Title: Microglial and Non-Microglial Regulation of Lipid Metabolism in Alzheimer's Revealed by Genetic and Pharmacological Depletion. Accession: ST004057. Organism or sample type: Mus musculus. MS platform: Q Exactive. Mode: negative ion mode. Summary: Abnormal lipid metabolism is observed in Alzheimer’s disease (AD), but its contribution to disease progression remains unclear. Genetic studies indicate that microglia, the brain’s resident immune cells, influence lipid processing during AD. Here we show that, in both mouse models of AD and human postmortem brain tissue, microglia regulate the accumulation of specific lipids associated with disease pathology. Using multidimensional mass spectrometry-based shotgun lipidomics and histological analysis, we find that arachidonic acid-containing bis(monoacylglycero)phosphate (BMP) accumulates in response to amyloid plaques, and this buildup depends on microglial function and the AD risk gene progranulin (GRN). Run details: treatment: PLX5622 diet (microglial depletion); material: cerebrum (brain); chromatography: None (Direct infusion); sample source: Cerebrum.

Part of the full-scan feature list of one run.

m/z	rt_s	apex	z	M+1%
658.948	89	6.2e4	-	-
791.934	89	5.3e4	-	-
866.923	89	5.2e4	-	-
683.499	89	5.0e4	-	-
768.955	89	4.7e4	-	-
573.275	89	4.3e4	-	-
714.496	89	4.0e4	-	-
710.970	89	3.1e4	-	-
639.461	89	5.7e4	-	-
855.499	89	5.6e4	-	-
641.946	89	5.3e4	-	-
700.537	89	4.6e4	-	-
813.446	89	4.5e4	-	-
831.414	89	3.9e4	-	-
678.463	90	6.4e4	-	-
914.531	90	6.3e4	-	-
729.561	90	6.3e4	-	-
838.540	90	6.2e4	-	-
550.518	90	5.5e4	-	-
942.806	90	5.2e4	-	-
759.435	90	4.9e4	-	-
627.450	90	4.7e4	-	-
585.487	90	4.7e4	-	-
866.537	90	4.6e4	-	-
565.537	90	4.6e4	-	-
860.542	90	4.4e4	-	-
776.548	90	4.3e4	-	-
712.484	90	4.2e4	-	-
605.455	90	3.7e4	-	-
892.642	91	7.2e4	-	-
759.977	91	5.6e4	-	-
843.455	91	4.9e4	-	-
877.624	91	4.5e4	-	-
853.576	91	4.0e4	-	-
942.420	92	4.4e4	-	-
810.437	92	4.0e4	-	-
609.451	93	3.7e4	-	-
796.986	93	3.4e4	-	-
710.949	93	3.1e4	-	-
743.541	93	2.7e4	-	-
940.927	94	2.9e4	-	-
573.274	95	2.9e4	-	-
575.955	95	2.8e4	-	-
560.959	95	2.3e4	-	-
729.542	97	3.9e4	-	-
868.948	97	5.3e4	-	-
733.934	97	5.2e4	-	-
966.916	97	5.1e4	-	-
719.399	97	3.1e4	-	-
992.416	98	5.0e4	-	-
827.941	98	4.7e4	-	-
998.829	98	4.5e4	-	-
571.289	98	4.0e4	-	-
834.933	98	3.7e4	-	-
603.388	98	3.3e4	-	-
551.954	98	3.2e4	-	-
876.620	98	8.4e4	-	-
716.521	98	7.0e4	-	-
678.463	98	6.5e4	-	-
593.492	98	6.4e4	-	-
914.531	98	6.3e4	-	-
908.639	98	5.7e4	-	-
838.540	98	5.6e4	-	-
970.937	98	5.5e4	-	-
967.923	98	5.4e4	-	-
834.567	98	5.1e4	-	-
893.428	98	4.9e4	-	-
589.460	98	4.8e4	-	-
810.942	98	4.7e4	-	-
605.455	98	4.6e4	-	-
902.636	98	4.5e4	-	-
781.518	98	4.5e4	-	-
675.397	98	4.2e4	-	-
646.360	98	4.1e4	-	-
753.373	98	4.0e4	-	-
575.315	98	4.0e4	-	-
566.440	98	4.0e4	-	-
645.387	98	3.8e4	-	-
631.370	98	3.7e4	-	-
911.560	98	3.7e4	-	-
799.430	98	3.5e4	-	-
941.802	99	7.7e4	-	-
892.642	99	7.5e4	-	-
807.547	99	5.7e4	-	-
835.585	99	5.6e4	-	-
853.576	99	4.7e4	-	-
874.927	99	4.2e4	-	-
585.486	99	4.0e4	-	-
861.592	102	7.4e4	-	-
893.619	102	6.1e4	-	-
740.008	102	6.0e4	-	-
870.620	102	5.8e4	-	-
808.568	102	5.6e4	-	-
942.806	102	5.4e4	-	-
795.515	102	5.2e4	-	-
600.944	102	4.9e4	-	-
814.594	102	4.3e4	-	-
815.419	102	4.0e4	-	-
685.319	102	3.9e4	-	-
741.940	102	4.7e4	-	-
926.425	103	7.2e4	-	-
604.313	103	4.9e4	-	-
877.625	103	4.7e4	-	-
910.936	103	4.6e4	-	-
775.530	103	4.6e4	-	-
729.561	103	4.6e4	-	-
658.948	103	4.2e4	-	-
655.419	103	3.8e4	-	-
834.932	103	3.8e4	-	-
750.480	103	3.8e4	-	-
830.589	103	3.6e4	-	-
968.941	103	6.1e4	-	-
729.455	103	4.9e4	-	-
843.456	103	4.4e4	-	-
662.339	103	3.7e4	-	-
860.542	103	3.7e4	-	-
818.839	104	4.2e4	-	-
626.444	105	4.0e4	-	-
824.935	106	3.9e4	-	-
710.431	106	7.3e4	-	-
974.914	106	6.9e4	-	-
566.952	106	6.6e4	-	-
768.437	106	5.9e4	-	-
909.423	106	5.8e4	-	-
759.977	106	5.7e4	-	-
801.546	106	5.6e4	-	-
718.401	106	5.6e4	1	65
777.362	106	5.3e4	-	-
728.376	106	4.7e4	-	-
866.537	106	4.6e4	-	-
700.537	106	3.4e4	-	-
603.388	106	2.9e4	-	-
883.925	107	8.4e4	-	-
821.543	107	8.4e4	-	-
659.548	107	8.2e4	-	-
784.936	107	7.3e4	-	-
997.825	107	6.7e4	-	-
838.540	107	6.6e4	-	-
655.549	107	6.2e4	-	-
976.421	107	6.2e4	-	-
777.562	107	5.8e4	-	-
983.844	107	5.8e4	-	-
729.542	107	5.4e4	-	-
809.612	107	5.4e4	-	-
990.921	107	5.3e4	-	-
914.531	107	5.3e4	-	-
585.377	107	5.3e4	-	-
861.592	107	5.2e4	-	-
768.543	107	5.1e4	-	-
601.360	107	5.1e4	-	-
651.947	107	4.9e4	-	-
823.530	107	4.8e4	-	-
675.398	107	4.7e4	-	-
565.537	107	4.5e4	-	-
623.525	107	4.5e4	-	-
583.331	107	4.3e4	-	-
566.440	107	4.3e4	-	-
562.518	107	4.3e4	-	-
934.939	107	4.1e4	-	-
644.473	107	3.4e4	-	-
712.484	107	7.2e4	2	54
710.468	107	6.0e4	-	-
555.440	107	4.9e4	-	-
880.504	107	4.5e4	-	-
571.289	107	4.3e4	-	-
733.934	107	4.1e4	-	-
583.471	107	3.7e4	-	-
718.440	108	3.2e4	-	-
691.943	108	5.7e4	-	-
924.923	109	3.1e4	-	-
723.514	111	4.4e4	-	-
756.589	111	3.7e4	-	-
567.272	111	5.1e4	-	-
795.515	111	3.9e4	-	-
745.556	111	3.7e4	-	-
644.473	111	2.9e4	-	-
560.453	112	7.5e4	-	-
776.558	112	7.0e4	-	-
859.427	112	5.6e4	-	-
627.357	112	3.8e4	-	-
591.949	112	3.6e4	-	-
722.970	112	3.4e4	-	-
876.428	113	7.8e4	-	-
685.515	113	7.0e4	-	-
557.309	113	7.0e4	-	-
783.930	113	6.2e4	-	-
567.461	113	6.0e4	-	-
893.619	113	5.8e4	-	-
876.585	113	5.2e4	-	-
758.496	113	5.2e4	-	-
729.561	113	5.1e4	-	-
813.582	113	4.9e4	-	-
893.428	113	4.8e4	-	-
913.579	113	4.7e4	-	-
768.955	113	4.5e4	-	-
990.922	113	4.4e4	-	-
806.931	113	3.9e4	-	-
781.518	113	3.9e4	-	-
618.329	113	3.9e4	-	-
968.941	113	3.5e4	-	-
